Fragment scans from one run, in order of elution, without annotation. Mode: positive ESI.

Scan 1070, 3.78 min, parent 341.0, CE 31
323.1 [1%]
322.3 [1%]
311.2 [1%]
310.2 [2%]
298.1 [1%]
171.1 [100%]
156.2 [2%]

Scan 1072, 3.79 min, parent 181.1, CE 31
164.1 [2%]
163.1 [7%]
162.0 [4%]
161.1 [2%]
149.0 [41%]
136.1 [1%]
135.1 [24%]
134.1 [100%]
133.2 [65%]
132.3 [5%]

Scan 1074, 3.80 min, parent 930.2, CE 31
917.4 [14%]
912.2 [33%]
911.5 [14%]
870.2 [8%]
868.8 [39%]
865.0 [30%]
864.3 [58%]
855.4 [12%]
811.8 [44%]
790.1 [21%]
756.2 [7%]
561.3 [16%]
560.2 [66%]
542.2 [20%]
515.4 [8%]
473.2 [100%]
455.3 [19%]
445.1 [13%]
443.2 [10%]
427.0 [7%]
374.1 [58%]
356.2 [11%]

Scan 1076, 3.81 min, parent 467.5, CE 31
459.4 [3%]
458.7 [52%]
450.3 [100%]
449.7 [4%]
437.4 [2%]
436.7 [6%]
415.3 [2%]
414.6 [4%]
406.4 [3%]
405.5 [2%]
361.5 [2%]
339.4 [2%]
317.5 [6%]
295.6 [9%]
273.7 [12%]
265.2 [3%]
251.7 [10%]
243.1 [2%]
229.6 [6%]
221.0 [3%]
207.8 [3%]
177.2 [3%]

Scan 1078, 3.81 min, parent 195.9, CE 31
181.8 [2%]
179.1 [4%]
178.1 [11%]
177.1 [9%]
168.2 [2%]
167.1 [2%]
163.9 [100%]
154.1 [2%]
153.1 [1%]
151.1 [3%]
150.0 [2%]
149.0 [2%]
137.1 [1%]
135.2 [2%]
134.2 [2%]
133.2 [2%]
89.0 [2%]

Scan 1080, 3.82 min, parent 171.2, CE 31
153.1 [6%]
152.1 [6%]
139.0 [2%]
135.1 [2%]
125.2 [3%]
124.1 [1%]
90.1 [2%]
89.1 [100%]
72.1 [11%]

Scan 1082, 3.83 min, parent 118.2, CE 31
100.1 [2%]
72.1 [100%]

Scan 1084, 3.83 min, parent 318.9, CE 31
303.1 [2%]
302.3 [3%]
301.2 [15%]
300.2 [100%]
299.3 [3%]
291.1 [2%]
290.2 [4%]
288.0 [2%]
287.2 [2%]
286.1 [5%]
277.0 [4%]
275.1 [2%]
273.3 [9%]
272.2 [38%]
271.5 [4%]
259.2 [1%]
168.2 [4%]
167.3 [10%]
166.7 [2%]
151.1 [1%]
150.1 [2%]
149.2 [2%]

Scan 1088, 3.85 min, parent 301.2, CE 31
271.2 [9%]
270.2 [2%]
135.2 [2%]
134.1 [100%]
133.2 [58%]

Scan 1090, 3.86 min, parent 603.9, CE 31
587.4 [3%]
586.4 [2%]
585.3 [3%]
584.3 [2%]
583.0 [2%]
574.4 [2%]
571.5 [2%]
546.5 [2%]
470.0 [2%]
455.1 [1%]
453.8 [3%]
436.3 [2%]
435.1 [2%]
434.2 [6%]
424.9 [1%]
332.1 [1%]
304.1 [4%]
303.1 [56%]
302.1 [100%]
301.1 [36%]
273.2 [2%]
272.2 [5%]

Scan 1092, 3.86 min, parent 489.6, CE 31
480.7 [26%]
472.3 [100%]
459.3 [3%]
458.6 [7%]
450.0 [3%]
436.9 [9%]
428.4 [3%]
427.5 [2%]
353.1 [2%]
339.6 [4%]
317.7 [7%]
309.2 [2%]
295.4 [11%]
273.6 [12%]
265.0 [3%]
251.7 [13%]
243.0 [3%]
229.6 [9%]
221.1 [6%]
207.7 [4%]
199.2 [2%]
177.0 [3%]

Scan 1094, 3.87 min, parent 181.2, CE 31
164.2 [2%]
163.1 [6%]
162.1 [4%]
160.9 [2%]
149.0 [35%]
136.1 [2%]
135.1 [26%]
134.1 [100%]
133.1 [61%]
132.2 [4%]

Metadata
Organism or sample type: Rattus norvegicus
Mass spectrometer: Thermo Q Exactive Orbitrap
Sample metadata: material: brain tissue; method: positive mode, reversed phase C18-PFP; chromatography: Reversed phase; ACE Excel 2 C18-PFP (100 x 2.1mm, 2um)
Dataset: Cocaine administration and withdrawal
